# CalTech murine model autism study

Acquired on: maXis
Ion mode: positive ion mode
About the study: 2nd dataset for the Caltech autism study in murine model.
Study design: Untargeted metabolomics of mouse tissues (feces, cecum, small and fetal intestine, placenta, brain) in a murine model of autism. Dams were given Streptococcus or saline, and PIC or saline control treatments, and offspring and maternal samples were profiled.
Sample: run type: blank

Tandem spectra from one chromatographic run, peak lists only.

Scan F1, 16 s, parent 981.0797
w [<15%]: m/z 321.9256	723.7653	781.1614	820.7360	861.0935	911.2930	921.4338	943.9841
m [15-50%]: m/z 923.0330
s [>50%]: m/z 922.0082

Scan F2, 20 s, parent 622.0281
w [<15%]: m/z 243.9446	245.9343	287.9453	351.9556	391.9729	392.9609	413.9813	540.0132	558.0189
s [>50%]: m/z 622.0311

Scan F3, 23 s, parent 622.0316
w [<15%]: m/z 189.0903	196.0700	204.9653	212.9139	214.9298	223.9375	238.9358	337.1037	422.9194
s [>50%]: m/z 622.0311

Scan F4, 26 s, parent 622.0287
w [<15%]: m/z 158.0351	289.9355	349.9696	475.9987	476.3890	477.9951	506.8507	540.0023	540.0281
s [>50%]: m/z 622.0317

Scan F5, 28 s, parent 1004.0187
w [<15%]: m/z 492.5172	677.7901	713.9309	746.8333	814.2344	837.9718	945.9974	961.9803
m [15-50%]: m/z 944.9904
s [>50%]: m/z 943.9929

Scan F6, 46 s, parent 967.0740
w [<15%]: m/z 247.9352	311.0603	677.9908	763.7947	768.7452	789.9866	921.8641	921.9067
m [15-50%]: m/z 923.0084
s [>50%]: m/z 922.0060

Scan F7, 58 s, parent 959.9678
w [<15%]: m/z 238.9568	587.9785	598.8729	646.1058	693.6068	706.8378	742.0353	922.0098	958.0068
s [>50%]: m/z 959.9728

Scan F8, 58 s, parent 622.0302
w [<15%]: m/z 245.9372	287.9507	289.9440	309.9200	312.9756	391.9340	531.0935	540.0064	602.6431
s [>50%]: m/z 622.0319

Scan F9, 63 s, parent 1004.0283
w [<15%]: m/z 175.0135	406.9700	567.5745	742.5374	842.8162	921.9765	945.9827	946.0160
m [15-50%]: m/z 944.9938
s [>50%]: m/z 943.9933

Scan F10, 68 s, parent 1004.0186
w [<15%]: m/z 80.9467	373.2085	434.8947	447.8977	520.4553	715.7851	742.4493	854.6758
m [15-50%]: m/z 945.0043
s [>50%]: m/z 943.9868

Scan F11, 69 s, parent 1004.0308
w [<15%]: m/z 422.9553	498.3611	506.0801	739.2156	763.7961	790.9290	903.8275	945.9813
m [15-50%]: m/z 944.9972
s [>50%]: m/z 943.9902

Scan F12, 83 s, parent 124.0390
w [<15%]: m/z 102.9715
s [>50%]: m/z 124.0387

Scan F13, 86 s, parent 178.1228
w [<15%]: m/z 119.0501	141.0331	146.9619	149.0109	152.9651	157.0111	167.0221
m [15-50%]: m/z 122.0212	150.0198
s [>50%]: m/z 178.1201

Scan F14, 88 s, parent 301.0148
w [<15%]: m/z 157.0753	184.0746	222.0429	223.0546	240.9583	275.7564
m [15-50%]: m/z 185.0851	186.0933	200.9603
s [>50%]: m/z 221.0581

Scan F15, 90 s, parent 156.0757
w [<15%]: m/z 113.9625	118.9050	123.0104	123.9897	124.9998	126.0866	131.9765	139.1113	154.0264
s [>50%]: m/z 156.0774

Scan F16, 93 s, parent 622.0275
w [<15%]: m/z 209.9814	245.9376	269.9421	353.9650	354.1989	378.9300	385.9645	393.9667	415.9738
s [>50%]: m/z 622.0282

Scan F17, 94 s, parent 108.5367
m [15-50%]: m/z 101.0126
s [>50%]: m/z 87.0016	98.0137

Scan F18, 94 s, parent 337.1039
w [<15%]: m/z 104.0517	197.0587	221.0732	250.9502	294.0023	298.9928	305.1672
m [15-50%]: m/z 234.9706	265.0450
s [>50%]: m/z 337.1051

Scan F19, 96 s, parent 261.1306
w [<15%]: m/z 167.0251	169.0249	192.9357	216.0111	235.0310	238.0174	259.0280
m [15-50%]: m/z 168.0079
s [>50%]: m/z 261.1298

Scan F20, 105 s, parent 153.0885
w [<15%]: m/z 114.0273	116.9659	128.9865	129.0431	130.9993	133.9279	138.0209	143.0398
s [>50%]: m/z 153.0887

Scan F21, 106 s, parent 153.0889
w [<15%]: m/z 148.0391
s [>50%]: m/z 153.0862

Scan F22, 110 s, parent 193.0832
w [<15%]: m/z 118.9423	123.0958	164.9849	168.9811	183.0223	189.1319
m [15-50%]: m/z 135.0469
s [>50%]: m/z 193.0855

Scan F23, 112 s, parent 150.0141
w [<15%]: m/z 84.9575	104.0383	106.0400	115.0362	128.0225	129.0860	131.0365	145.0163
m [15-50%]: m/z 132.0050
s [>50%]: m/z 150.0135

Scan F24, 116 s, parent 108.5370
m [15-50%]: m/z 96.0334
s [>50%]: m/z 87.0044	96.0087	99.9878

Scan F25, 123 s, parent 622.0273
w [<15%]: m/z 207.9319	286.2908	331.9527	336.9545	410.2332	421.0098	526.4287	566.1007
m [15-50%]: m/z 393.9701
s [>50%]: m/z 622.0321

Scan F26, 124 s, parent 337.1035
w [<15%]: m/z 124.0391	131.0016	235.0333	247.0137	251.0712	268.0348	275.0840	281.0031	286.8699
s [>50%]: m/z 337.1029

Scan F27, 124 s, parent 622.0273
w [<15%]: m/z 212.9187	287.9434	290.9284	372.9532	479.5009	540.0015	546.4658	558.0067	574.8322
s [>50%]: m/z 622.0291

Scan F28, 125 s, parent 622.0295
w [<15%]: m/z 195.1005	291.0087	295.9583	302.7791	371.9727	412.4208	413.9547	455.9919	540.0083
s [>50%]: m/z 622.0281

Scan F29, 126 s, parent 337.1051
w [<15%]: m/z 83.0232	183.9896	284.8934	312.1927	312.9638	321.9176	327.0496	335.1157
m [15-50%]: m/z 96.9994
s [>50%]: m/z 337.1059

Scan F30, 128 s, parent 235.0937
w [<15%]: m/z 135.0313	181.0377	192.9790	198.9156	207.0505	211.9722	214.0212	228.9785
m [15-50%]: m/z 177.0094
s [>50%]: m/z 235.0916

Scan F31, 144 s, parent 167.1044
w [<15%]: m/z 84.9601	102.9606	111.1046	134.1036	143.9979	147.0466	149.9655	152.0079	162.0110
s [>50%]: m/z 167.1047

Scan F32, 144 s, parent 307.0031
w [<15%]: m/z 161.9862	180.9873	205.0033	215.0206	231.9991	242.9202	271.0178	305.0186	305.2471
s [>50%]: m/z 307.0060

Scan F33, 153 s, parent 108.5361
m [15-50%]: m/z 82.9672	95.0114	99.9467
s [>50%]: m/z 87.0027	96.0142	107.0272

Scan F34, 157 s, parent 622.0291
w [<15%]: m/z 208.9591	247.9316	333.1220	351.9549	355.3589	425.0378	477.9816	540.0063	558.0184
s [>50%]: m/z 622.0284

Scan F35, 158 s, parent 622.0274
w [<15%]: m/z 246.9225	274.9344	309.9146	316.2839	347.9459	452.9556	477.9935	520.4451	539.9929
s [>50%]: m/z 622.0289

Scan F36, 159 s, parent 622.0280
w [<15%]: m/z 125.9900	168.0014	268.9303	287.9486	315.9093	331.9482	419.0089	539.9971	619.3229
s [>50%]: m/z 622.0286

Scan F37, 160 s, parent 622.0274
w [<15%]: m/z 267.1057	268.9264	309.9545	359.2478	393.9763	413.9792	477.9915	540.0128	558.0138
s [>50%]: m/z 622.0298

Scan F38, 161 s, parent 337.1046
w [<15%]: m/z 84.9569	169.0440	176.9951	199.9833	245.0376	261.9728	269.9971	283.0600	303.1149
s [>50%]: m/z 337.1056

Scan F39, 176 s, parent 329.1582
w [<15%]: m/z 158.0798	183.0001	243.0907	247.0831	270.8875	271.0438	281.9402	302.9092	313.2719
s [>50%]: m/z 329.1551

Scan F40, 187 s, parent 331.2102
w [<15%]: m/z 130.9998	149.0174	149.0525	218.9823	223.9778	253.9744	303.1031	329.1590	329.1956
s [>50%]: m/z 331.2091

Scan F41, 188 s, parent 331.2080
w [<15%]: m/z 175.0422	247.0350	247.9714
m [15-50%]: m/z 149.0596	192.9732	207.0265	272.1260	280.1371	329.1975
s [>50%]: m/z 331.2079

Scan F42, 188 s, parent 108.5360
m [15-50%]: m/z 98.0109	105.0111
s [>50%]: m/z 87.0043

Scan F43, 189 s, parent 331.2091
w [<15%]: m/z 149.0635	233.0336	238.0269	264.0728	265.9821	274.9853	315.1180	329.1868	329.2418
s [>50%]: m/z 331.2100

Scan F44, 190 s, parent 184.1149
w [<15%]: m/z 113.9625	153.0189	156.1376	179.1092
m [15-50%]: m/z 97.9667	141.9594	161.0971	177.9800	184.1160
s [>50%]: m/z 159.9698

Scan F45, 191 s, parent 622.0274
w [<15%]: m/z 123.9962	230.9098	274.9348	291.9324	311.9540	475.9907	476.9946	477.9860	499.9078
s [>50%]: m/z 622.0259

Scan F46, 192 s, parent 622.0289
w [<15%]: m/z 210.9190	285.9486	303.0484	325.0464	345.9342	356.9080	426.8946	541.0026	567.4921
s [>50%]: m/z 622.0288

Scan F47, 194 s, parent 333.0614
w [<15%]: m/z 205.0051	239.0371	241.9768	258.9723	271.9453	283.0018	313.1724	331.2069
m [15-50%]: m/z 149.0576
s [>50%]: m/z 333.0601

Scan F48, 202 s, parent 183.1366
w [<15%]: m/z 156.1392	171.0403
m [15-50%]: m/z 97.9716	148.0073	150.0385	157.0064	159.9686	177.0098
s [>50%]: m/z 141.9601	183.1353

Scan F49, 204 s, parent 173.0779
w [<15%]: m/z 80.9915	122.0189	130.9622	133.0488	149.0150	149.9379	151.9380
m [15-50%]: m/z 132.0026	173.0770
s [>50%]: m/z 150.0122

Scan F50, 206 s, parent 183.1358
w [<15%]: m/z 97.9665	131.9655	137.0549	141.0087	160.0479
m [15-50%]: m/z 113.9614	141.9586	156.1334	159.9670
s [>50%]: m/z 183.1347

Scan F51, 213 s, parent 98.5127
m [15-50%]: m/z 87.0043	87.5040	96.0109
s [>50%]: m/z 98.5125

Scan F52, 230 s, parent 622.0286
w [<15%]: m/z 182.9674	212.9157	274.9324	311.9474	331.9554	451.8979	469.9642	477.0333	477.9892
s [>50%]: m/z 622.0287

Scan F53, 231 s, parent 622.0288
w [<15%]: m/z 210.2252	228.9690	246.9202	290.9265	293.0765	349.9380	415.9699	458.9662	462.0951
s [>50%]: m/z 622.0220

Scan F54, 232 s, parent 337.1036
w [<15%]: m/z 177.0102	180.0507	207.0220	220.0039	252.9394	294.9596	308.2511
m [15-50%]: m/z 182.9607	304.0552
s [>50%]: m/z 337.1045

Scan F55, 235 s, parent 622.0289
w [<15%]: m/z 236.9638	245.9430	292.9282	311.8224	331.9572	393.9684	492.9904	542.0739	551.3276
s [>50%]: m/z 622.0306

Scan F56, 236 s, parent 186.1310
w [<15%]: m/z 99.0814	111.0410	120.9982	127.0943	146.1045	162.0031	181.9585
m [15-50%]: m/z 186.1293
s [>50%]: m/z 163.1166	181.1237

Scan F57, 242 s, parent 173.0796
w [<15%]: m/z 131.9354	143.9961	149.9440	150.9692	151.9377	155.0581
m [15-50%]: m/z 132.0024	167.0202	173.0804
s [>50%]: m/z 150.0139

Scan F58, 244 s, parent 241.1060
w [<15%]: m/z 133.0993	138.0540	169.0087	170.0087	177.9374	185.0172	202.0599	215.0155	220.9789
s [>50%]: m/z 241.1070

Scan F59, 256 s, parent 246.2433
w [<15%]: m/z 99.0449	122.9827	169.0860	171.0975	177.0049	177.9948	184.0065	219.0141	242.9930
s [>50%]: m/z 246.2460

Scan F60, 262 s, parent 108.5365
m [15-50%]: m/z 95.0174	99.9388
s [>50%]: m/z 87.0084	96.0081

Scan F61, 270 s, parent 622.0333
w [<15%]: m/z 104.9656	204.9692	349.9870	380.9522	440.8820	469.9820	475.9960	503.1697	546.5529
s [>50%]: m/z 622.0271

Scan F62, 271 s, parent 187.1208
w [<15%]: m/z 84.9597	130.9884	142.9939	147.0014	163.9425	164.0557	164.9776	173.0383	181.9451
s [>50%]: m/z 187.1223

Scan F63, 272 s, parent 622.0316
w [<15%]: m/z 170.8721	287.9673	349.9644	352.9826	400.0266	416.4693	540.0124	558.0211	566.7051
s [>50%]: m/z 622.0234

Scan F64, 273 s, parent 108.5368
w [<15%]: m/z 97.9014
m [15-50%]: m/z 77.9994	106.0432
s [>50%]: m/z 96.0082

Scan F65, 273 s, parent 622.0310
w [<15%]: m/z 124.9808	203.9962	226.0380	242.8746	245.9382	291.0034	323.9407	539.9966	574.0599
s [>50%]: m/z 622.0331

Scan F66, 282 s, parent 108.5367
w [<15%]: m/z 82.9990	86.0061	87.0024	98.5713
s [>50%]: m/z 98.5119

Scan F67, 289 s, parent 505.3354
w [<15%]: m/z 192.8861	310.0503	313.1310	362.9806	365.1730	425.8217	439.7239	476.5566	488.0024
s [>50%]: m/z 505.3344

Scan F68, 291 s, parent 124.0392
w [<15%]: m/z 78.9831
s [>50%]: m/z 124.0402

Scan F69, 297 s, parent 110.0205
w [<15%]: m/z 99.0109
m [15-50%]: m/z 89.0119
s [>50%]: m/z 77.9990	87.0044	96.0143	100.0168

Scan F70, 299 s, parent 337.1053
w [<15%]: m/z 174.0122	185.0209	193.1026	203.0575	239.0303	247.9458	304.1089	311.9531	331.2169
s [>50%]: m/z 337.1030

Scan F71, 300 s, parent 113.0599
w [<15%]: m/z 98.0057
s [>50%]: m/z 113.0591

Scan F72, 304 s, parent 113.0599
w [<15%]: m/z 93.0124	93.0780
s [>50%]: m/z 113.0597

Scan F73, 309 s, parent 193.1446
w [<15%]: m/z 111.1214	121.0332	135.0454	136.9075
m [15-50%]: m/z 82.0671	84.0805	112.0285	138.1267	183.0011
s [>50%]: m/z 83.0732

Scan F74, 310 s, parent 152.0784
m [15-50%]: m/z 128.9861	133.8627
s [>50%]: m/z 95.0851	97.9893	111.0511	125.0294	129.0648	132.0380	138.0650	150.0770

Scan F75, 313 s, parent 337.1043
w [<15%]: m/z 131.0009	207.9264	230.0863	231.0436	232.9348	234.0342	255.2010	285.0665	327.0037
s [>50%]: m/z 337.1064

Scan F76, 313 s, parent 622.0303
w [<15%]: m/z 245.9405	289.9435	333.9616	366.8686	400.8963	413.9611	475.9712	477.9854	487.0008
s [>50%]: m/z 622.0298

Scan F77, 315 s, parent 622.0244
w [<15%]: m/z 102.0362	131.0089	243.9406	327.0372	416.9438	477.9796	478.9883	504.9549	539.9968
s [>50%]: m/z 622.0264

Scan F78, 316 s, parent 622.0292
w [<15%]: m/z 231.0050	289.8623	300.9656	331.9529	339.4084	351.9568	388.9120	435.4914	494.0190
s [>50%]: m/z 622.0305

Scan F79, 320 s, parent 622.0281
w [<15%]: m/z 246.9235	393.9640	426.3024	520.0808	535.1813	552.9435	558.0120	579.1310
m [15-50%]: m/z 540.0042
s [>50%]: m/z 622.0283

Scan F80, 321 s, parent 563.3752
w [<15%]: m/z 77.0420	183.0078	224.9463	274.9115	276.9882	432.9530	443.2509	461.1050	545.4785
s [>50%]: m/z 563.3784

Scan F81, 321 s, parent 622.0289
w [<15%]: m/z 229.8692	329.9493	331.9500	349.9583	394.9844	414.0146	478.8901	558.0198
m [15-50%]: m/z 540.0002
s [>50%]: m/z 622.0303

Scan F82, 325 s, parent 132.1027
w [<15%]: m/z 74.9338	97.0811	106.0286
m [15-50%]: m/z 112.0284	113.9652	120.0268	121.0355	129.0304
s [>50%]: m/z 86.0977	132.1032

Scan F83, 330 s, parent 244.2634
w [<15%]: m/z 97.0640	165.0788	172.1128	174.8860	209.0666	224.7419	237.2832	239.0533
s [>50%]: m/z 244.2654

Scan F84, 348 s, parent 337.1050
w [<15%]: m/z 159.9672	167.0051	250.0858	264.0198	294.0139	317.0179	320.0182	325.1081	331.2219
s [>50%]: m/z 337.1058

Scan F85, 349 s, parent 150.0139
s [>50%]: m/z 125.9864	128.0095	129.0182	131.9988	133.9294

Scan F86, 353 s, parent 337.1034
w [<15%]: m/z 151.0059	230.9341	251.9851	262.9773	308.9543	314.9888
m [15-50%]: m/z 134.9925	202.8984	247.0087
s [>50%]: m/z 337.1075

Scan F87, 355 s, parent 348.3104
w [<15%]: m/z 113.0627	119.0889	227.9443	242.9287	243.9562	258.9242	262.1752
m [15-50%]: m/z 166.1051	256.2619
s [>50%]: m/z 348.3097

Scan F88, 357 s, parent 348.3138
w [<15%]: m/z 99.9865	163.0034	182.8559	246.9910	258.9168	259.0108	268.9840	309.1763	331.2306
s [>50%]: m/z 348.3134

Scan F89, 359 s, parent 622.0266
w [<15%]: m/z 160.0421	215.0299	325.0037	408.9265	413.9600	490.3891	509.8753	537.3484	590.0001
s [>50%]: m/z 622.0305

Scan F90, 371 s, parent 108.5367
m [15-50%]: m/z 87.0047	97.0260
s [>50%]: m/z 96.0156

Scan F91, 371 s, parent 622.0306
w [<15%]: m/z 243.9408	248.9171	279.0481	432.1408	435.9826	539.9665	619.4001	620.4019
m [15-50%]: m/z 540.0003
s [>50%]: m/z 622.0311

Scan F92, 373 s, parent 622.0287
w [<15%]: m/z 131.0028	268.9274	332.9303	387.1792	437.1952	439.8528	527.5110	558.0128	606.9701
s [>50%]: m/z 622.0291

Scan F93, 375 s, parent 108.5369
m [15-50%]: m/z 98.0156
s [>50%]: m/z 87.0039	88.0244	96.0083	105.0288

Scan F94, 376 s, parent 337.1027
w [<15%]: m/z 125.0168	189.0004	277.0745
m [15-50%]: m/z 136.0144	276.9558	278.9495	301.0497	312.9664	335.2152
s [>50%]: m/z 337.1045

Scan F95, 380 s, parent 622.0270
w [<15%]: m/z 211.0368	214.0073	248.9869	326.0022	414.0074	484.9656	531.0947	545.3333	558.0290
s [>50%]: m/z 622.0320

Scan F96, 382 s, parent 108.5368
s [>50%]: m/z 78.9983	87.0050	96.0117	104.9997

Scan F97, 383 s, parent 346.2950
w [<15%]: m/z 146.1136	266.9384	280.9890
m [15-50%]: m/z 303.9715	317.9557	329.0375	336.9454	344.3042
s [>50%]: m/z 87.0439	346.2946

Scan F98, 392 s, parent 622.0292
w [<15%]: m/z 127.0639	195.0080	254.9344	312.9225	342.8793	380.1169	540.0214	569.5302	579.0225
s [>50%]: m/z 622.0297

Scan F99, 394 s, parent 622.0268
w [<15%]: m/z 190.9996	229.9086	282.9308	331.9442	413.9810	453.8944	475.9863	477.9960	569.0516
s [>50%]: m/z 622.0280

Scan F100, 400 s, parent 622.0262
w [<15%]: m/z 247.9302	269.9368	278.1194	278.9448	347.9319	373.9646	381.2664	441.9020	558.0147
s [>50%]: m/z 622.0311

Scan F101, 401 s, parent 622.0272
w [<15%]: m/z 208.9745	287.9471	291.8861	364.3889	394.9683	455.9968	499.9262	540.0206	559.5218
s [>50%]: m/z 622.0292

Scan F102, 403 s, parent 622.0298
w [<15%]: m/z 154.0213	215.9988	239.0228	393.9835	476.0279	477.9783	492.9867
m [15-50%]: m/z 415.9743	540.0054
s [>50%]: m/z 622.0295

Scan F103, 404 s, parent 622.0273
w [<15%]: m/z 150.9965	265.1239	303.0331	393.9754	401.9383	478.0168	562.8720	574.2815
m [15-50%]: m/z 540.0043
s [>50%]: m/z 622.0288

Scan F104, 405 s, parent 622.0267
w [<15%]: m/z 150.0056	331.9602	339.9656	393.9700	398.9709	440.3157	500.2066	543.8163	590.4925
s [>50%]: m/z 622.0298

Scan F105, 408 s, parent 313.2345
w [<15%]: m/z 86.0590	153.0089
m [15-50%]: m/z 106.0880	239.0397	272.3031	278.7471	296.2893	297.3085
s [>50%]: m/z 298.3154	313.2338

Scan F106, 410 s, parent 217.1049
w [<15%]: m/z 147.9941	149.0094	170.9828	177.0096	183.0180	192.9643	193.0084	195.0158
m [15-50%]: m/z 167.0263
s [>50%]: m/z 217.1046

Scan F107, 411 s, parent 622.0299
w [<15%]: m/z 183.9543	393.9713	395.3586	400.8516	431.0633	475.9949	477.9854
m [15-50%]: m/z 413.9898	577.0129
s [>50%]: m/z 622.0280

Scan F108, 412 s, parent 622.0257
w [<15%]: m/z 311.1731	351.9615	413.9810	456.0035	475.9976	478.3876	499.1657	546.9424	603.2501
s [>50%]: m/z 622.0273

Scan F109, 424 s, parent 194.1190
w [<15%]: m/z 133.0652	133.9546	141.9678	148.0368	170.9068	172.9507	174.9917	191.0775
m [15-50%]: m/z 167.0244
s [>50%]: m/z 194.1206

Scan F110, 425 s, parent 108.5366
w [<15%]: m/z 86.5081	87.1225	87.1385	93.0572	96.0087
m [15-50%]: m/z 95.5071
s [>50%]: m/z 98.5119

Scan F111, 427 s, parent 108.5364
w [<15%]: m/z 95.5109	97.0292	97.5135
m [15-50%]: m/z 96.0099
s [>50%]: m/z 98.5130

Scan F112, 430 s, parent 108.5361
w [<15%]: m/z 86.0085	97.9312	98.4968
s [>50%]: m/z 98.5136

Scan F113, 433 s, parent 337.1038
w [<15%]: m/z 101.9551	192.9669	198.9523	284.0996
m [15-50%]: m/z 196.9940	206.9563	226.2210	249.0997	316.3150
s [>50%]: m/z 337.1035

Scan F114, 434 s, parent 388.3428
w [<15%]: m/z 116.0707	130.0955	224.9906	238.8930	277.9609	342.9856	379.1838	385.9424
s [>50%]: m/z 129.0904	388.3447

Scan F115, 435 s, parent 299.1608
w [<15%]: m/z 95.0848	176.9345	198.0340	199.0459	252.0902	254.1008	267.9708
m [15-50%]: m/z 261.9049	266.9578
s [>50%]: m/z 299.1601

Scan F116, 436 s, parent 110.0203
w [<15%]: m/z 78.0001	79.0169	89.0020	98.0124	106.0169
m [15-50%]: m/z 96.0086
s [>50%]: m/z 87.0044

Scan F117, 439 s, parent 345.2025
w [<15%]: m/z 88.0770	192.9581	250.0102	276.9616	282.9747	311.7537	322.0246	322.8612
m [15-50%]: m/z 327.2650
s [>50%]: m/z 345.2070

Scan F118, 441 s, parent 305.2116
m [15-50%]: m/z 90.9392	189.1290	203.1421	232.1833	243.1360	257.0522	285.1167
s [>50%]: m/z 203.1078	217.1591	263.1978
